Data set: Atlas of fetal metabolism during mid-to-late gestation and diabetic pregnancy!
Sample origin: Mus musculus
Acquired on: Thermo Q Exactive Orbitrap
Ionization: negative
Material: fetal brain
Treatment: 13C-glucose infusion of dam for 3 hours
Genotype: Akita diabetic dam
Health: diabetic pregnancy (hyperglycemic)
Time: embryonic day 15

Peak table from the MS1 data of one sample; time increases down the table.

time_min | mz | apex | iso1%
19.00 | 266.0100 | 6.1e4 | -
19.00 | 576.6821 | 3.9e4 | -
19.00 | 74.9725 | 2.9e4 | -
19.00 | 116.9477 | 2.8e4 | -
19.00 | 720.6664 | 2.8e4 | -
19.00 | 614.6377 | 2.7e4 | -
19.00 | 222.0198 | 2.7e4 | -
19.00 | 160.9348 | 2.6e4 | -
19.00 | 567.6962 | 2.5e4 | -
19.00 | 497.7405 | 2.2e4 | -
19.05 | 72.9612 | 6.0e4 | -
19.05 | 160.9245 | 5.9e4 | -
19.05 | 156.9382 | 5.8e4 | -
19.05 | 198.8719 | 4.1e4 | -
19.05 | 160.8955 | 4.1e4 | -
19.05 | 154.8923 | 2.6e4 | -
19.05 | 577.6866 | 2.6e4 | -
19.11 | 182.9876 | 9.7e4 | -
19.11 | 243.9798 | 6.5e4 | -
19.11 | 734.5775 | 2.3e4 | -
19.11 | 659.6659 | 1.7e4 | -
19.17 | 182.8972 | 1.2e5 | -
19.17 | 116.9929 | 1.0e5 | -
19.22 | 116.9454 | 1.0e5 | -
19.22 | 178.9021 | 1.5e4 | -
19.22 | 506.7267 | 1.4e4 | -
19.28 | 584.6894 | 1.5e4 | -
19.40 | 182.9556 | 1.0e5 | -
19.40 | 245.9769 | 1.9e4 | -
19.46 | 182.9546 | 1.2e5 | -
19.46 | 160.9709 | 3.7e4 | -
19.46 | 182.9802 | 3.3e4 | -
19.46 | 534.7092 | 1.6e4 | -
19.57 | 182.9349 | 1.4e5 | -
19.57 | 116.9436 | 9.3e4 | -
19.57 | 116.9926 | 4.5e4 | -
19.57 | 116.9256 | 3.9e4 | -
19.57 | 370.8040 | 2.4e4 | -
19.57 | 118.0076 | 1.5e4 | -
19.57 | 270.8480 | 1.5e4 | -
19.63 | 184.9684 | 2.8e4 | -
19.63 | 117.9533 | 1.9e4 | -
19.63 | 94.9821 | 1.7e4 | -
19.63 | 336.8082 | 1.5e4 | -
19.68 | 125.9584 | 1.4e4 | -
19.74 | 184.9870 | 5.0e4 | -
19.74 | 105.9344 | 3.0e4 | -
19.74 | 95.0035 | 2.5e4 | -
19.74 | 470.7599 | 2.0e4 | -
19.74 | 161.9434 | 1.6e4 | -
19.74 | 392.7734 | 1.5e4 | -
19.74 | 403.9214 | 1.4e4 | -
19.74 | 294.8507 | 1.4e4 | -
19.80 | 380.8215 | 2.2e4 | -
19.85 | 182.8981 | 1.2e5 | -
19.85 | 183.0303 | 8.9e4 | -
19.85 | 254.8621 | 4.9e4 | -
19.85 | 184.9338 | 4.4e4 | -
19.85 | 184.8932 | 4.2e4 | -
19.85 | 185.0284 | 3.0e4 | -
19.85 | 278.8769 | 2.2e4 | -
19.85 | 94.9546 | 2.0e4 | -
19.85 | 354.8298 | 1.8e4 | -
19.85 | 266.8920 | 1.7e4 | -
19.85 | 324.8553 | 1.5e4 | -
19.85 | 232.8920 | 1.5e4 | -
19.91 | 304.8687 | 5.4e4 | -
19.91 | 184.9889 | 3.5e4 | -
19.91 | 360.8251 | 2.7e4 | -
19.91 | 448.7884 | 2.3e4 | -
19.91 | 376.7990 | 2.2e4 | -
19.91 | 282.9023 | 2.1e4 | -
19.91 | 338.8440 | 1.5e4 | -
19.97 | 210.9251 | 5.9e4 | -
19.97 | 216.9301 | 4.4e4 | -
19.97 | 366.8430 | 3.2e4 | -
19.97 | 386.8255 | 2.3e4 | -
19.97 | 320.8333 | 2.2e4 | -
19.97 | 222.9099 | 1.5e4 | -
20.02 | 326.8506 | 7.8e4 | -
20.02 | 270.8924 | 6.3e4 | -
20.02 | 182.9941 | 2.6e4 | -
20.02 | 344.8515 | 2.0e4 | -
20.02 | 352.8403 | 1.8e4 | -
20.02 | 174.9169 | 1.4e4 | -
20.08 | 183.0276 | 1.2e5 | -
20.08 | 238.8881 | 5.6e4 | -
20.08 | 250.9180 | 2.1e4 | -
20.08 | 292.8743 | 1.8e4 | -
20.08 | 432.8146 | 1.6e4 | -
20.08 | 492.7899 | 1.4e4 | -
20.14 | 244.9050 | 1.2e5 | -
20.14 | 310.8769 | 5.8e4 | -
20.14 | 370.8517 | 3.8e4 | -
20.14 | 330.8588 | 3.1e4 | 20
20.14 | 288.8945 | 3.1e4 | -
20.14 | 350.8691 | 2.2e4 | -
20.14 | 327.9841 | 1.8e4 | -
20.20 | 182.9966 | 3.1e4 | -
20.20 | 392.8334 | 2.3e4 | -
20.20 | 94.9690 | 2.1e4 | -
20.20 | 304.8598 | 1.7e4 | -
20.26 | 94.9820 | 1.7e4 | -
20.32 | 182.9386 | 8.7e4 | -
20.37 | 184.9517 | 3.1e4 | -
20.49 | 140.9767 | 9.4e4 | -
20.49 | 316.8917 | 1.5e4 | -
20.55 | 182.9877 | 9.5e4 | -
20.61 | 183.0301 | 1.2e5 | -
20.61 | 158.9426 | 2.1e4 | -
20.67 | 182.9793 | 2.5e4 | -
20.67 | 94.9692 | 1.9e4 | -
20.73 | 182.8990 | 8.7e4 | -
20.73 | 185.0290 | 2.2e4 | -
20.73 | 312.9012 | 1.7e4 | -
20.78 | 200.9563 | 5.3e4 | -
20.85 | 266.9287 | 2.2e4 | -
20.85 | 173.9689 | 1.6e4 | -
20.85 | 256.9153 | 1.6e4 | -
20.90 | 254.9184 | 1.8e5 | -
20.90 | 154.9584 | 6.7e4 | -
20.90 | 255.9180 | 2.0e4 | -
20.90 | 182.9254 | 1.5e4 | -
20.96 | 182.9916 | 1.0e5 | -
20.96 | 234.9441 | 3.4e4 | -
21.14 | 294.9108 | 4.3e4 | -
21.19 | 120.9709 | 2.1e5 | -
21.19 | 182.8995 | 8.1e4 | -
21.19 | 176.9408 | 2.3e4 | -
21.19 | 330.9209 | 2.3e4 | -
21.19 | 315.8846 | 2.2e4 | -
21.19 | 372.8755 | 1.8e4 | -
21.19 | 224.9146 | 1.7e4 | -
21.25 | 336.8671 | 4.0e4 | -
21.25 | 276.9007 | 2.4e4 | -
21.25 | 123.9451 | 1.7e4 | -
21.25 | 388.8529 | 1.6e4 | -
21.31 | 78.9576 | 1.7e4 | -
21.31 | 152.9823 | 1.7e4 | -
21.37 | 354.8777 | 8.3e4 | -
21.37 | 134.9842 | 5.9e4 | -
21.37 | 332.8955 | 5.3e4 | -
21.37 | 184.9516 | 3.1e4 | -
21.37 | 178.9745 | 2.5e4 | -
21.37 | 254.9301 | 1.8e4 | -
21.37 | 133.0169 | 1.6e4 | -
21.37 | 316.8814 | 1.5e4 | -
21.42 | 154.9459 | 4.9e4 | -
21.49 | 183.0306 | 9.7e4 | -
21.49 | 251.9465 | 3.2e4 | -
21.49 | 185.0287 | 3.2e4 | -
21.49 | 252.9434 | 2.6e4 | -
21.49 | 234.9318 | 1.8e4 | -
21.60 | 376.8597 | 4.2e4 | 22
21.66 | 183.0280 | 1.3e5 | -
21.66 | 194.9513 | 1.2e5 | -
21.66 | 154.9709 | 3.8e4 | -
21.66 | 276.9256 | 1.9e4 | -
21.72 | 328.9242 | 2.2e5 | -
21.77 | 182.9390 | 5.0e4 | -
21.77 | 292.9156 | 2.0e4 | -
21.77 | 118.9501 | 1.8e4 | -
21.77 | 183.0008 | 1.8e4 | -
21.83 | 184.9519 | 3.0e4 | -
21.83 | 94.9820 | 1.6e4 | -
21.83 | 232.9362 | 1.5e4 | -
21.89 | 184.9337 | 3.9e4 | -
22.00 | 296.8817 | 1.5e4 | -
22.06 | 182.9359 | 1.2e5 | -
22.06 | 314.8852 | 1.2e5 | -
22.06 | 184.9320 | 3.8e4 | -
22.12 | 74.9924 | 4.8e4 | -
22.17 | 328.8868 | 2.0e4 | -
22.17 | 123.9451 | 1.7e4 | -
22.23 | 256.8900 | 2.0e4 | -
22.29 | 168.9599 | 3.4e4 | -
22.29 | 232.9488 | 2.3e4 | -
22.29 | 194.9633 | 1.7e4 | -
22.29 | 305.9936 | 1.6e4 | -
22.35 | 182.9382 | 6.7e4 | -
22.35 | 176.9347 | 5.5e4 | -
22.35 | 134.9597 | 5.0e4 | -
22.35 | 329.9236 | 3.6e4 | -
22.35 | 182.9818 | 2.1e4 | -
22.35 | 198.9484 | 1.9e4 | -
22.35 | 348.8602 | 1.6e4 | -
22.35 | 370.8924 | 1.4e4 | -
22.40 | 184.8944 | 3.8e4 | -
22.46 | 183.0264 | 7.4e4 | -
22.46 | 158.9747 | 1.5e4 | -
22.51 | 150.9367 | 1.5e4 | -
22.58 | 112.9346 | 1.5e4 | -
22.63 | 90.9699 | 2.2e5 | -
22.63 | 156.9418 | 1.9e5 | -
22.63 | 222.9141 | 1.2e5 | -
22.63 | 140.9642 | 8.7e4 | -
22.63 | 180.9570 | 7.2e4 | -
22.63 | 114.9502 | 4.4e4 | -
22.63 | 328.8781 | 2.7e4 | -
22.63 | 268.0706 | 1.9e4 | -
22.63 | 148.9606 | 1.9e4 | -
22.63 | 108.0189 | 1.6e4 | -
22.63 | 95.0236 | 1.5e4 | -
22.63 | 190.9178 | 1.4e4 | -
22.69 | 122.9662 | 2.6e5 | -
22.69 | 188.9382 | 2.1e5 | -
22.69 | 184.9666 | 1.3e5 | -
22.69 | 106.0396 | 1.0e5 | -
22.69 | 166.9561 | 8.5e4 | -
22.69 | 109.0393 | 7.9e4 | -
22.69 | 206.9488 | 7.7e4 | -
22.69 | 246.9291 | 5.2e4 | -
22.69 | 83.0237 | 4.7e4 | -
22.69 | 136.0502 | 4.6e4 | -
22.69 | 162.9592 | 4.3e4 | -
22.69 | 125.0342 | 3.7e4 | -
22.69 | 262.9073 | 3.6e4 | -
22.69 | 121.0393 | 3.2e4 | -
22.69 | 148.0502 | 3.1e4 | -
22.69 | 122.0345 | 2.9e4 | -
22.69 | 132.0553 | 2.6e4 | -
22.69 | 113.0342 | 2.5e4 | -
22.69 | 306.8966 | 2.5e4 | -
22.69 | 107.0237 | 2.4e4 | -
22.69 | 134.0346 | 2.3e4 | -
22.69 | 114.0183 | 2.1e4 | -
22.69 | 166.0606 | 1.9e4 | -
22.69 | 312.9140 | 1.9e4 | -
22.69 | 124.0502 | 1.8e4 | -
22.69 | 163.0611 | 1.8e4 | -
22.69 | 97.0393 | 1.8e4 | -
22.69 | 110.0345 | 1.7e4 | -
22.69 | 288.8860 | 1.6e4 | -
22.69 | 82.0284 | 1.6e4 | -
22.69 | 140.0452 | 1.5e4 | -
22.69 | 355.8772 | 1.5e4 | -
22.69 | 107.0349 | 1.5e4 | -
22.75 | 228.9311 | 1.4e5 | -
22.75 | 134.9717 | 5.2e4 | -
22.75 | 312.0104 | 5.2e4 | -
22.75 | 290.0286 | 5.0e4 | -
22.75 | 294.9028 | 4.6e4 | -
22.75 | 272.0182 | 3.1e4 | -
22.75 | 377.9818 | 2.4e4 | -
22.75 | 334.8946 | 2.0e4 | -
22.75 | 272.9215 | 1.6e4 | -
22.80 | 117.9273 | 3.2e4 | -
22.80 | 221.1537 | 2.1e4 | -
22.80 | 156.9538 | 1.9e4 | -
22.80 | 316.0440 | 1.6e4 | -
22.86 | 182.9906 | 1.3e5 | -
22.86 | 173.9563 | 1.2e5 | 15
22.86 | 174.9535 | 8.3e4 | -
22.86 | 272.8826 | 6.3e4 | -
22.86 | 339.1988 | 6.1e4 | 21
22.86 | 235.1205 | 5.3e4 | -
22.86 | 195.9048 | 5.0e4 | -
22.86 | 392.8624 | 4.9e4 | 27
22.86 | 414.8439 | 4.2e4 | 22
22.86 | 292.1912 | 3.2e4 | -
22.86 | 192.9103 | 2.0e4 | -
22.86 | 436.8250 | 2.0e4 | -
22.86 | 498.8266 | 1.8e4 | -
22.86 | 520.8078 | 1.6e4 | -
22.86 | 276.1961 | 1.6e4 | -
22.86 | 361.2593 | 1.6e4 | -
22.86 | 167.0524 | 1.5e4 | -
22.91 | 311.1679 | 2.7e5 | 21
22.91 | 325.1834 | 2.5e5 | 22
22.91 | 406.9012 | 2.0e5 | 23
22.91 | 154.9460 | 1.7e5 | -
22.91 | 232.9238 | 1.6e5 | -
22.91 | 182.9373 | 1.3e5 | -
22.91 | 297.1522 | 1.0e5 | 18
22.91 | 490.8726 | 9.9e4 | -
22.91 | 492.8699 | 8.3e4 | -
22.91 | 488.8758 | 5.0e4 | -
22.91 | 265.1474 | 4.6e4 | -
22.91 | 184.9879 | 4.5e4 | -
22.91 | 264.1599 | 2.5e4 | -
22.91 | 233.9233 | 2.4e4 | -
22.91 | 316.9064 | 2.2e4 | -
22.91 | 388.8907 | 2.1e4 | -
22.91 | 292.8908 | 1.9e4 | -
22.91 | 155.9456 | 1.7e4 | -
22.91 | 313.9302 | 1.6e4 | -
22.91 | 430.8704 | 1.5e4 | -
22.91 | 428.8725 | 1.5e4 | -
22.97 | 96.9760 | 1.1e5 | -
22.97 | 189.1305 | 6.7e4 | -
22.97 | 235.9527 | 6.3e4 | -
22.97 | 185.0258 | 4.9e4 | -
22.97 | 499.1480 | 4.8e4 | -
22.97 | 208.9336 | 4.8e4 | -
22.97 | 485.1325 | 4.3e4 | -
22.97 | 310.9013 | 4.0e4 | -
22.97 | 226.1802 | 3.8e4 | -
22.97 | 484.8782 | 3.6e4 | -
22.97 | 494.8667 | 3.5e4 | -
22.97 | 207.0109 | 2.5e4 | -
22.97 | 318.9036 | 2.4e4 | -
22.97 | 210.9306 | 2.0e4 | -
22.97 | 248.1649 | 1.9e4 | -
22.97 | 471.1164 | 1.8e4 | -
22.97 | 234.9207 | 1.7e4 | -
22.97 | 166.0603 | 1.5e4 | -
22.97 | 148.9511 | 1.4e4 | -
22.97 | 278.1865 | 1.4e4 | -
23.02 | 182.9875 | 1.2e5 | -
23.02 | 191.0184 | 1.1e5 | -
23.02 | 235.1806 | 9.4e4 | 15
23.02 | 247.1809 | 2.7e4 | -
23.02 | 193.0251 | 2.5e4 | -
23.02 | 398.8717 | 2.3e4 | -
23.02 | 160.0754 | 2.2e4 | -
23.02 | 133.0644 | 2.1e4 | -
23.02 | 176.8423 | 1.8e4 | -
23.02 | 329.2871 | 1.6e4 | -
23.02 | 195.1017 | 1.5e4 | -
23.08 | 182.9548 | 1.2e5 | -
23.08 | 248.9725 | 6.2e4 | -
23.08 | 343.0625 | 5.0e4 | -
23.08 | 114.9348 | 4.9e4 | -
23.08 | 184.8924 | 4.9e4 | -
23.08 | 184.9327 | 4.6e4 | -
23.08 | 205.1587 | 3.9e4 | -
23.08 | 139.0056 | 3.8e4 | -
23.08 | 94.9544 | 3.4e4 | -
23.08 | 158.9103 | 2.9e4 | -
23.08 | 160.9102 | 2.8e4 | -
23.08 | 192.0217 | 2.7e4 | -
23.08 | 123.9007 | 2.6e4 | -
23.08 | 116.9330 | 2.4e4 | -
23.08 | 182.9273 | 2.2e4 | -
23.08 | 105.9345 | 2.2e4 | -
23.08 | 186.5167 | 2.1e4 | -
23.08 | 233.1901 | 2.1e4 | -
23.08 | 165.9963 | 1.8e4 | -
23.08 | 167.1177 | 1.6e4 | -
23.13 | 411.0886 | 8.5e4 | 17
23.13 | 184.9514 | 3.9e4 | -
23.13 | 163.1113 | 2.3e4 | -
23.13 | 172.9916 | 1.7e4 | -
23.19 | 120.0440 | 2.7e4 | -
23.19 | 182.9823 | 2.1e4 | -
23.25 | 183.0294 | 1.6e5 | -
23.25 | 95.0038 | 3.4e4 | -
23.31 | 306.0757 | 1.8e4 | -
23.36 | 336.8975 | 9.3e4 | 30
23.42 | 182.9557 | 1.3e5 | -
23.42 | 96.9760 | 9.7e4 | -
23.42 | 94.9889 | 2.8e4 | -
23.48 | 184.9368 | 6.4e4 | -
23.48 | 186.9324 | 2.2e4 | -
23.48 | 94.9759 | 2.0e4 | -
23.48 | 200.9107 | 1.8e4 | -
23.54 | 335.9011 | 2.6e4 | -
23.60 | 182.9348 | 1.5e5 | -
23.60 | 182.9874 | 1.2e5 | -
23.60 | 182.8950 | 6.8e4 | -
23.60 | 182.9928 | 5.2e4 | -
23.60 | 94.9693 | 3.2e4 | -
23.60 | 79.9555 | 2.3e4 | -
23.60 | 398.0198 | 1.8e4 | -
23.60 | 109.9405 | 1.6e4 | -
23.60 | 414.8743 | 1.4e4 | -
23.72 | 518.8476 | 1.5e4 | -
23.72 | 374.0427 | 1.5e4 | -
23.78 | 440.8709 | 2.8e4 | 32
23.78 | 94.9891 | 2.6e4 | -
23.78 | 94.9823 | 1.9e4 | -
23.85 | 185.0276 | 5.2e4 | -
23.85 | 396.0246 | 4.4e4 | -
23.85 | 124.0059 | 2.8e4 | -
23.85 | 95.0041 | 2.6e4 | -
23.85 | 167.0524 | 1.6e4 | -
23.85 | 439.8743 | 1.5e4 | -
23.90 | 184.9519 | 4.2e4 | -
23.96 | 379.9079 | 2.3e4 | -
24.02 | 96.9760 | 1.0e5 | -
24.02 | 139.9367 | 4.7e4 | -
24.08 | 182.9275 | 3.3e4 | -
24.15 | 380.9045 | 4.2e4 | 40
24.15 | 79.9555 | 2.3e4 | -
24.15 | 94.9838 | 1.7e4 | -
24.20 | 87.0437 | 1.4e5 | -
24.20 | 260.9173 | 1.7e4 | -
24.20 | 109.0029 | 1.5e4 | -
24.27 | 94.9827 | 1.6e4 | -
24.33 | 182.9409 | 3.6e4 | -
24.33 | 79.9554 | 2.5e4 | -
24.38 | 182.8975 | 1.7e5 | -
24.38 | 182.9347 | 1.2e5 | -
24.38 | 182.9789 | 4.0e4 | -
24.38 | 182.9453 | 3.7e4 | -
24.38 | 94.9545 | 3.1e4 | -
24.38 | 167.0523 | 1.5e4 | -
24.45 | 182.9548 | 1.4e5 | -
24.45 | 166.0452 | 1.5e4 | -
24.50 | 259.9200 | 2.7e4 | -
